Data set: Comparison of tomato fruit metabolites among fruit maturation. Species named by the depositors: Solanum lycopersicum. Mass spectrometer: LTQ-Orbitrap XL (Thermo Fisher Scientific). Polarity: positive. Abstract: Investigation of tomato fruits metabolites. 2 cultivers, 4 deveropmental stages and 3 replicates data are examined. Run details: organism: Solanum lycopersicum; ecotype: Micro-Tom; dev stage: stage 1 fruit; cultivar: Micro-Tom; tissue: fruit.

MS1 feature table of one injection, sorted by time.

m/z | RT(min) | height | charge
327.405 | 8.36 | 3.2e4 | -
231.123 | 8.36 | 2.8e4 | -
231.170 | 8.36 | 2.8e4 | -
177.167 | 8.39 | 4.6e4 | -
353.327 | 8.39 | 2.8e4 | -
235.185 | 8.42 | 3.2e4 | -
392.264 | 8.42 | 2.8e4 | -
224.128 | 8.45 | 3.2e4 | -
257.649 | 8.48 | 5.7e4 | 2
254.186 | 8.48 | 3.9e4 | -
418.171 | 8.48 | 3.7e4 | -
834.909 | 8.48 | 3.5e4 | 2
386.202 | 8.51 | 2.1e5 | 1
176.160 | 8.51 | 2.0e5 | 2
351.312 | 8.51 | 1.6e5 | 1
167.646 | 8.51 | 1.3e5 | 2
366.212 | 8.51 | 9.3e4 | 1
159.133 | 8.51 | 3.3e4 | -
204.159 | 8.51 | 3.2e4 | -
378.045 | 8.51 | 3.0e4 | -
203.223 | 8.54 | 4.3e4 | -
503.146 | 8.57 | 9.3e4 | 1
506.187 | 8.57 | 2.9e4 | -
312.165 | 8.60 | 5.8e4 | -
295.139 | 8.60 | 4.3e4 | -
370.171 | 8.60 | 4.0e4 | -
285.097 | 8.63 | 7.3e4 | -
245.138 | 8.63 | 5.6e4 | -
281.150 | 8.63 | 3.3e4 | -
207.102 | 8.66 | 2.3e5 | -
424.218 | 8.66 | 1.5e5 | 1
466.155 | 8.66 | 1.2e5 | 1
469.131 | 8.66 | 3.7e4 | -
325.113 | 8.69 | 9.5e4 | 1
295.102 | 8.69 | 3.4e4 | -
450.233 | 8.75 | 6.0e4 | 1
392.191 | 8.75 | 3.4e4 | -
294.191 | 8.75 | 2.9e4 | -
406.171 | 8.78 | 2.6e5 | 1
362.145 | 8.78 | 1.7e5 | 1
427.157 | 8.78 | 4.7e4 | -
854.365 | 8.78 | 3.3e4 | -
189.091 | 8.78 | 2.9e4 | -
271.118 | 8.81 | 6.2e4 | -
532.250 | 8.84 | 3.6e4 | -
342.176 | 8.88 | 2.8e5 | 1
325.149 | 8.88 | 1.0e5 | 1
355.171 | 8.88 | 4.3e4 | -
792.292 | 8.88 | 3.8e4 | 1
389.181 | 8.88 | 3.7e4 | -
380.228 | 8.88 | 2.9e4 | -
422.166 | 8.88 | 2.9e4 | -
163.097 | 8.91 | 6.4e4 | -
314.280 | 8.91 | 6.0e4 | -
326.181 | 8.94 | 2.3e5 | 1
147.102 | 8.94 | 7.3e4 | -
179.070 | 8.94 | 5.4e4 | -
309.154 | 8.94 | 4.7e4 | -
198.985 | 8.94 | 4.1e4 | -
407.191 | 8.94 | 4.0e4 | -
302.196 | 8.94 | 2.9e4 | -
376.160 | 8.94 | 2.8e4 | -
163.075 | 8.97 | 9.5e4 | 1
341.123 | 8.97 | 5.5e4 | -
460.265 | 8.97 | 5.4e4 | -
490.265 | 8.97 | 4.7e4 | -
834.407 | 8.97 | 3.9e4 | -
247.133 | 8.97 | 3.6e4 | -
467.189 | 8.97 | 3.6e4 | -
499.126 | 8.97 | 3.5e4 | -
247.118 | 9.01 | 1.2e5 | -
282.155 | 9.01 | 6.5e4 | -
274.201 | 9.04 | 9.8e4 | 1
499.202 | 9.04 | 3.1e4 | -
360.165 | 9.07 | 9.6e4 | 1
446.112 | 9.07 | 8.7e4 | 1
642.224 | 9.07 | 4.3e4 | 1
271.154 | 9.07 | 3.5e4 | -
181.122 | 9.07 | 3.0e4 | -
344.122 | 9.12 | 3.0e4 | -
177.112 | 9.14 | 5.6e4 | -
249.206 | 9.14 | 3.8e4 | -
147.044 | 9.17 | 1.4e5 | -
353.144 | 9.17 | 1.4e5 | 1
159.102 | 9.17 | 6.6e4 | -
380.019 | 9.17 | 5.4e4 | -
436.181 | 9.17 | 4.5e4 | -
327.405 | 9.17 | 2.9e4 | -
397.071 | 9.19 | 3.8e4 | -
349.089 | 9.21 | 5.7e4 | -
182.081 | 9.21 | 4.3e4 | -
381.026 | 9.21 | 3.6e4 | -
165.055 | 9.24 | 1.8e5 | 1
298.212 | 9.24 | 1.5e5 | 1
585.292 | 9.24 | 5.3e4 | 1
309.097 | 9.24 | 4.9e4 | -
288.144 | 9.24 | 4.7e4 | -
371.072 | 9.24 | 3.0e4 | -
619.250 | 9.26 | 8.7e4 | 1
506.187 | 9.26 | 3.9e4 | -
